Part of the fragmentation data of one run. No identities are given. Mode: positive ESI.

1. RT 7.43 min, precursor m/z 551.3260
97.1021 (2), 125.0975 (5), 151.1127 (2), 165.0929 (4), 192.1392 (5), 193.1246 (11), 209.0811 (9), 227.1291 (6), 233.1198 (3), 245.1416 (2), 291.1987 (6), 339.2592 (3), 365.2326 (3), 391.2087 (3), 407.2101 (8), 433.2630 (2), 451.2324 (2), 535.3267 (4), 548.3685 (24), 549.3397 (35), 549.6575 (4), 551.3249 (100)

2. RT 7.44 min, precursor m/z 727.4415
89.0607 (1), 121.0645 (1), 125.0973 (1), 133.0867 (3), 171.1040 (1), 177.1152 (2), 189.1145 (1), 227.1306 (5), 245.1400 (1), 247.2064 (1), 291.1994 (1), 291.2336 (1), 379.2157 (1), 397.2274 (2), 415.2328 (1), 541.3353 (1), 684.3909 (1), 711.4249 (1), 724.4362 (3), 724.9282 (1), 725.4213 (7), 727.4399 (100)

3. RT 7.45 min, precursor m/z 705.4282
89.0603 (2), 121.0655 (1), 125.0977 (1), 133.0876 (2), 144.0776 (1), 155.1089 (1), 165.0925 (1), 171.1026 (1), 177.1147 (1), 227.1299 (2), 245.1410 (1), 247.2070 (1), 291.2285 (1), 365.1407 (6), 366.1418 (2), 407.2127 (1), 495.2554 (1), 662.3671 (1), 702.4240 (1), 702.9125 (1), 703.4261 (5), 705.4267 (100)

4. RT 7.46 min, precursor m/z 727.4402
89.0606 (2), 121.0657 (1), 125.0975 (1), 133.0863 (3), 155.1051 (1), 166.0904 (1), 167.1049 (1), 171.1049 (1), 177.1129 (1), 189.1130 (1), 193.1208 (1), 227.1310 (4), 247.2040 (1), 291.2328 (1), 397.2232 (1), 407.2082 (1), 415.2326 (1), 661.4012 (1), 724.4315 (4), 724.9362 (1), 725.4377 (7), 727.4394 (100)

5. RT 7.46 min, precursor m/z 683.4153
89.0606 (1), 121.0646 (1), 125.0979 (1), 133.0869 (2), 149.0969 (1), 155.1049 (1), 165.0922 (1), 166.0909 (1), 171.1035 (1), 177.1140 (1), 227.1320 (1), 247.2082 (1), 291.2342 (1), 407.2107 (1), 451.2324 (1), 635.3416 (1), 640.3624 (1), 679.4136 (1), 680.4155 (2), 680.9102 (1), 681.4218 (5), 683.4134 (100)

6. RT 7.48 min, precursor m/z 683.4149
89.0608 (2), 111.0813 (1), 121.0647 (1), 125.0990 (1), 133.0884 (1), 139.1134 (1), 149.0960 (1), 165.0915 (1), 166.0922 (1), 167.1092 (1), 177.1164 (1), 189.1645 (1), 227.1308 (2), 232.1367 (1), 407.2089 (1), 495.2633 (1), 635.3439 (1), 636.3511 (1), 680.4384 (4), 680.9162 (1), 681.4218 (8), 683.4133 (100)

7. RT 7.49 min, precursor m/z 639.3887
89.0622 (1), 107.0855 (1), 121.0655 (1), 125.0960 (1), 133.0862 (2), 135.1161 (1), 144.0794 (1), 151.1135 (1), 155.1077 (1), 171.1012 (1), 177.1142 (1), 227.1292 (1), 247.2102 (1), 267.1231 (1), 291.1966 (1), 365.1362 (1), 407.2105 (1), 451.2312 (1), 636.3784 (3), 636.8764 (1), 637.3616 (9), 639.3872 (100)

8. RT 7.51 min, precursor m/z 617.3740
125.0970 (2), 163.1118 (1), 171.1033 (2), 227.1304 (3), 245.1413 (3), 287.9483 (2), 331.9584 (2), 351.9615 (1), 371.2450 (2), 393.9730 (4), 413.9805 (3), 415.9776 (3), 455.9921 (4), 471.2588 (1), 476.0016 (5), 477.9930 (7), 540.0105 (23), 558.0200 (7), 614.3651 (2), 615.3611 (5), 615.4288 (2), 617.3732 (100)

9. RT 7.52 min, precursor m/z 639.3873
119.0874 (1), 121.0638 (1), 125.0972 (2), 133.0886 (1), 141.0911 (1), 149.0969 (2), 163.1140 (1), 227.1315 (2), 247.2094 (1), 267.1244 (4), 268.1252 (1), 365.1391 (1), 393.2288 (2), 435.2405 (1), 449.2550 (3), 451.2311 (2), 493.2495 (1), 636.3453 (4), 636.3841 (5), 636.8737 (1), 637.3602 (29), 639.3861 (100)

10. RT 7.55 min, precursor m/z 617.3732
125.0974 (7), 209.1193 (5), 227.1287 (11), 245.1420 (4), 269.9398 (4), 319.2248 (5), 331.9550 (11), 351.9638 (5), 353.9602 (4), 371.2478 (8), 393.9745 (14), 413.9791 (8), 415.9769 (9), 455.9900 (10), 475.9985 (12), 477.9940 (17), 540.0120 (59), 558.0201 (23), 614.7027 (4), 615.0313 (5), 615.3589 (15), 617.3720 (100)

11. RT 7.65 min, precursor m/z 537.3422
125.0978 (4), 135.0811 (3), 151.1135 (4), 163.1127 (4), 179.1102 (3), 191.1068 (4), 211.0960 (4), 221.1243 (3), 227.1272 (6), 263.1628 (4), 275.2030 (5), 291.1965 (5), 293.2114 (7), 313.1945 (3), 347.2244 (6), 349.2388 (3), 350.2411 (4), 393.2253 (4), 534.3071 (9), 534.3550 (9), 535.3287 (66), 537.3418 (100)

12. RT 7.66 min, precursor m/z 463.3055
107.0871 (6), 133.1031 (4), 145.0983 (4), 149.1005 (3), 151.0745 (6), 151.1138 (4), 155.1061 (3), 159.1185 (3), 167.1089 (4), 191.1035 (6), 193.1231 (5), 207.1044 (5), 209.1166 (6), 275.1966 (4), 307.1875 (3), 315.2325 (4), 345.1517 (3), 351.2166 (4), 445.2227 (4), 460.2775 (10), 461.2909 (39), 463.3073 (100)

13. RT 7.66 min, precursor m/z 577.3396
109.0270 (4), 123.0434 (4), 149.0627 (10), 151.1134 (5), 153.0909 (4), 163.0732 (6), 195.0980 (4), 227.1317 (8), 233.1145 (5), 263.1672 (4), 277.1454 (4), 331.1852 (6), 335.1940 (5), 375.1769 (4), 387.2368 (4), 391.2109 (8), 393.2268 (5), 541.3672 (4), 574.3490 (10), 574.4022 (9), 575.3615 (71), 577.3418 (100)

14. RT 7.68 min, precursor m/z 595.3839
95.0851 (3), 125.0970 (4), 153.1279 (3), 167.1093 (2), 197.0820 (3), 239.1279 (3), 251.2383 (4), 265.2543 (3), 279.1617 (3), 279.2363 (9), 283.2715 (3), 293.2122 (3), 297.2440 (5), 323.2549 (4), 393.2255 (3), 405.2321 (3), 449.2212 (3), 592.3194 (7), 592.3573 (10), 592.3916 (12), 593.3371 (60), 595.3839 (100)

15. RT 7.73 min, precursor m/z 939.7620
339.2236 (14), 340.2271 (3), 341.2103 (1), 345.2408 (17), 357.2348 (28), 358.2386 (5), 375.2451 (13), 376.2480 (3), 639.4919 (100), 640.4954 (40), 641.4976 (9), 642.5002 (2), 643.4849 (1)

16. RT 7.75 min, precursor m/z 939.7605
339.2239 (16), 340.2266 (3), 341.2105 (1), 345.2408 (18), 357.2346 (31), 358.2381 (6), 375.2455 (15), 376.2486 (3), 639.4919 (100), 640.4953 (42), 641.4979 (9), 642.5000 (1), 643.4847 (1), 937.5469 (1)

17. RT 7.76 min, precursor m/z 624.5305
321.2423 (1), 323.2583 (100), 324.2619 (20), 325.2648 (2), 331.9579 (1), 393.9746 (2), 413.9790 (1), 415.9765 (1), 455.9906 (1), 475.9968 (2), 477.9939 (3), 540.0099 (8), 541.0123 (1), 558.0212 (3), 621.4013 (1), 622.0331 (71)

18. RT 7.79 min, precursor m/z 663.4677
125.0967 (1), 163.1143 (1), 167.1043 (1), 213.1140 (1), 227.1302 (2), 228.1337 (1), 233.1224 (1), 323.2601 (1), 345.2439 (3), 349.1702 (1), 363.2494 (1), 365.2344 (1), 367.2887 (1), 384.2123 (1), 445.2638 (1), 503.2576 (1), 545.3458 (1), 547.3659 (2), 660.3897 (2), 661.4264 (11), 661.8984 (1), 663.4694 (100)

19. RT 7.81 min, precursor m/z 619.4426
269.9417 (2), 289.9463 (3), 290.9311 (2), 321.2425 (4), 323.2572 (4), 331.9571 (5), 351.9655 (3), 373.9675 (2), 393.9736 (11), 413.9803 (7), 415.9764 (7), 455.9912 (10), 457.9848 (3), 475.9970 (9), 477.9924 (17), 478.9907 (2), 540.0092 (51), 541.0143 (4), 558.0209 (15), 616.3664 (2), 617.3701 (7), 619.4423 (100)

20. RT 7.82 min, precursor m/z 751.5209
123.0844 (1), 125.0965 (2), 135.0796 (1), 167.0722 (1), 211.0983 (1), 227.1315 (2), 245.1415 (1), 275.2031 (1), 291.1987 (1), 337.1981 (1), 347.1917 (1), 349.2021 (1), 397.2202 (1), 437.2183 (1), 455.2261 (1), 549.3229 (1), 563.3465 (1), 623.3384 (1), 735.4312 (1), 748.4459 (4), 749.4485 (17), 751.5210 (100)

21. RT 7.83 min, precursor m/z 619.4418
269.9408 (2), 287.9482 (2), 289.9454 (2), 290.9300 (2), 331.9565 (5), 333.9537 (2), 351.9632 (3), 353.9587 (2), 393.9746 (10), 395.9739 (2), 413.9796 (6), 415.9755 (6), 455.9909 (8), 457.9862 (2), 475.9988 (9), 477.9920 (17), 540.0097 (40), 541.0116 (4), 558.0193 (14), 617.3678 (5), 617.4061 (4), 619.4417 (100)

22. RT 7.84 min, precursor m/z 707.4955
125.0958 (1), 139.1138 (1), 151.1136 (1), 153.0893 (1), 171.1028 (1), 179.1108 (1), 183.1027 (1), 189.1161 (1), 227.1311 (1), 245.1392 (1), 363.2198 (1), 363.2849 (1), 391.2101 (1), 393.2244 (1), 507.2971 (1), 535.3329 (1), 547.3652 (1), 597.3228 (1), 647.4141 (1), 704.4356 (3), 705.4313 (7), 707.4954 (100)

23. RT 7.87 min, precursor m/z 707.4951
125.0993 (1), 149.0986 (1), 153.0893 (1), 171.1027 (2), 209.1201 (1), 221.1158 (1), 227.1299 (2), 273.1952 (1), 275.2029 (1), 279.1971 (1), 293.2084 (1), 371.2492 (1), 435.2406 (1), 439.2325 (1), 503.3356 (1), 519.3318 (1), 521.3491 (1), 547.3683 (1), 663.3829 (1), 704.4381 (3), 705.4237 (8), 707.4941 (100)

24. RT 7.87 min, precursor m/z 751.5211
125.0958 (1), 153.0963 (1), 189.1119 (1), 193.1265 (1), 227.1297 (2), 237.1148 (1), 277.2189 (1), 291.1956 (1), 335.1925 (1), 437.2256 (1), 438.2215 (1), 451.3147 (1), 507.2783 (1), 563.3502 (1), 565.3777 (2), 623.3395 (1), 625.3296 (1), 719.4561 (1), 731.4345 (1), 748.4504 (6), 749.4471 (18), 751.5231 (100)

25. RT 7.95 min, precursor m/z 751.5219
107.0847 (1), 125.0975 (1), 153.0931 (1), 165.0907 (1), 171.1018 (1), 207.1027 (1), 227.1279 (2), 249.1530 (1), 321.2427 (2), 335.1891 (1), 343.2207 (2), 344.2310 (1), 449.2878 (1), 451.2730 (1), 451.3044 (1), 452.3067 (1), 455.3045 (1), 563.3360 (1), 735.4750 (1), 748.4437 (5), 749.4496 (15), 751.5226 (100)

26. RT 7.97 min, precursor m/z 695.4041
97.1023 (2), 109.1004 (3), 153.0924 (2), 171.1005 (4), 211.0964 (6), 227.1307 (8), 245.1413 (2), 279.2328 (2), 281.1769 (7), 321.2405 (10), 322.2404 (2), 343.2242 (4), 371.2448 (2), 395.2516 (2), 437.2193 (12), 438.2184 (3), 485.3161 (2), 507.2963 (22), 508.3033 (9), 692.4262 (9), 693.4244 (33), 695.4029 (100)

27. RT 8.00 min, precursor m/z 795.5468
99.0841 (1), 109.0639 (1), 137.0950 (1), 147.1163 (1), 149.0990 (1), 171.1030 (1), 189.1117 (1), 227.1235 (1), 239.1304 (1), 245.1480 (1), 249.1461 (1), 297.1822 (1), 343.2231 (1), 387.2458 (1), 445.2270 (2), 501.2606 (3), 579.3848 (1), 791.4445 (1), 791.5142 (1), 792.4835 (3), 793.4727 (10), 795.5476 (100)

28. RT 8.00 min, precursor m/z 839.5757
95.0851 (2), 99.0832 (1), 109.1021 (2), 125.0968 (2), 164.0794 (1), 171.1026 (2), 177.0930 (2), 181.1250 (1), 213.1164 (2), 227.1295 (5), 257.1876 (1), 289.1796 (1), 331.1820 (1), 389.1938 (1), 445.2397 (8), 446.2382 (2), 501.2686 (2), 565.3451 (1), 835.5093 (3), 836.5054 (5), 837.5118 (16), 839.5753 (100)

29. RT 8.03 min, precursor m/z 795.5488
123.0805 (1), 125.0967 (1), 127.1118 (1), 147.1179 (1), 153.0913 (1), 179.1084 (1), 197.0813 (1), 209.1208 (1), 227.1289 (3), 279.1942 (1), 445.2371 (10), 446.2411 (2), 471.2655 (1), 489.2540 (1), 549.3395 (1), 579.3274 (1), 607.3487 (2), 749.4355 (1), 791.4760 (1), 792.4785 (5), 793.4733 (13), 795.5496 (100)

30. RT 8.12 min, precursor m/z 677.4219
109.0666 (8), 125.0979 (7), 133.1020 (7), 171.1008 (8), 175.1478 (7), 191.1092 (10), 193.1214 (9), 211.0948 (12), 227.1290 (11), 228.1286 (8), 333.1705 (7), 403.2388 (7), 435.2758 (8), 447.2777 (7), 493.2986 (7), 519.3221 (7), 561.3422 (17), 562.3434 (7), 635.3837 (10), 674.4158 (27), 675.4117 (96), 675.4421 (100)

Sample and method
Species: Homo sapiens
Instrument: maXis
Preparation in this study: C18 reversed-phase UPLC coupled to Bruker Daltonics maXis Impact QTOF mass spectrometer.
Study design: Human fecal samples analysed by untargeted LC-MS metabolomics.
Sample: material: feces; method: C18 reversed-phase UPLC, Bruker maXis Impact QTOF
Study: ONR - Human- QTOF
Tags: human, fecal
